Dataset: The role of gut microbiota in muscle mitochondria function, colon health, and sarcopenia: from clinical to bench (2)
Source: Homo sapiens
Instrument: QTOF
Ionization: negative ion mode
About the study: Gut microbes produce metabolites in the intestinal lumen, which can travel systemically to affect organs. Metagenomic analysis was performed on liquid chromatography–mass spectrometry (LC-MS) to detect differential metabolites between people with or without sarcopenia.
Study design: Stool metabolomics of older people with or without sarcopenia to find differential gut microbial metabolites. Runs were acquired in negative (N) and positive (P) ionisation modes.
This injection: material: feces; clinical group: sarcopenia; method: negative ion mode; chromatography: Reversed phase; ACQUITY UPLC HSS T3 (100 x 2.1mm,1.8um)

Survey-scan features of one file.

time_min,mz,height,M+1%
5.07,981.515,2.3e3,42
5.07,644.100,1.5e3,22
5.08,193.087,4.2e4,7
5.08,501.245,2.3e3,26
5.08,604.128,1.7e3,33
5.12,469.280,5.8e3,28
5.12,532.274,2.1e3,28
5.13,376.103,5.1e3,21
5.13,313.108,4.2e3,20
5.15,305.081,2.7e4,7
5.16,465.285,7.5e3,25
5.16,528.280,5.8e3,22
5.16,501.261,1.8e3,26
5.18,141.868,1.4e3,-
5.20,160.842,4.9e3,-
5.21,277.107,1.8e3,-
5.22,171.103,2.6e3,13
5.22,209.949,1.4e3,-
5.24,540.243,2.0e3,31
5.25,477.248,4.7e3,26
5.29,173.118,5.5e3,12
5.30,188.071,2.0e3,-
5.30,179.071,1.8e3,-
5.31,393.194,4.7e3,14
5.32,115.077,1.0e5,4
5.33,423.251,1.8e3,19
5.34,450.270,3.0e3,17
5.35,149.061,1.3e5,5
5.36,479.265,1.5e5,20
5.36,542.260,3.5e4,20
5.36,959.535,2.0e4,44
5.36,515.241,1.0e4,23
5.36,577.231,6.1e3,26
5.36,501.246,2.4e3,30
5.36,564.240,1.7e3,32
5.36,580.205,1.3e3,28
5.40,319.191,1.5e4,14
5.40,480.032,2.3e3,21
5.40,465.284,1.9e3,25
5.47,251.128,3.1e3,14
5.51,285.113,2.0e3,24
5.51,259.182,1.6e3,-
5.51,387.201,1.4e3,27
5.52,305.187,2.0e4,15
5.52,61.989,6.6e3,-
5.52,341.163,4.3e3,16
5.52,174.997,1.4e3,-
5.53,321.181,2.1e3,-
5.60,221.843,3.6e3,-
5.61,215.129,4.4e3,11
5.64,255.822,4.3e3,-
5.65,170.997,1.7e3,-
5.67,219.845,5.7e3,-
5.70,409.189,1.5e3,-
5.75,204.100,2.7e4,9
5.75,195.811,7.3e3,-
5.75,197.808,8.0e3,-
5.79,371.189,2.1e3,21
5.80,242.176,5.8e3,13
5.80,257.819,4.4e3,-
5.85,360.109,6.4e4,13
5.85,297.113,5.7e4,13
5.85,333.090,2.4e4,13
5.85,411.105,5.3e3,19
5.85,61.989,8.7e3,-
5.85,407.280,4.3e3,26
5.85,457.954,3.0e3,18
5.85,421.977,1.9e3,-
5.86,301.071,9.9e3,14
5.95,259.816,1.5e3,-
5.95,609.327,1.5e3,40
5.97,199.805,3.9e3,-
5.99,301.202,2.0e4,11
5.99,426.066,1.4e3,-
6.05,229.145,1.8e5,7
6.05,211.133,5.3e3,16
6.05,251.126,3.7e3,15
6.05,354.009,2.9e3,16
6.05,391.982,1.6e3,-
6.05,167.144,1.5e3,-
6.05,389.985,1.4e3,-
6.06,330.086,2.3e3,-
6.10,187.134,5.3e3,-
6.10,492.280,2.8e3,29
6.11,465.249,1.7e4,22
6.11,421.258,2.9e3,26
6.11,528.244,2.0e3,28
6.12,257.082,2.0e3,-
6.18,331.248,3.6e3,20
6.18,161.036,3.0e3,12
6.19,185.118,1.9e3,-
6.22,129.092,4.9e4,6
6.24,249.015,1.4e3,-
6.27,299.186,4.5e3,15
6.39,219.978,2.7e3,-
6.40,143.108,1.7e3,-
6.45,375.184,3.2e3,18
6.59,490.264,2.1e3,33
6.63,484.302,1.1e4,22
6.63,457.282,2.0e3,31
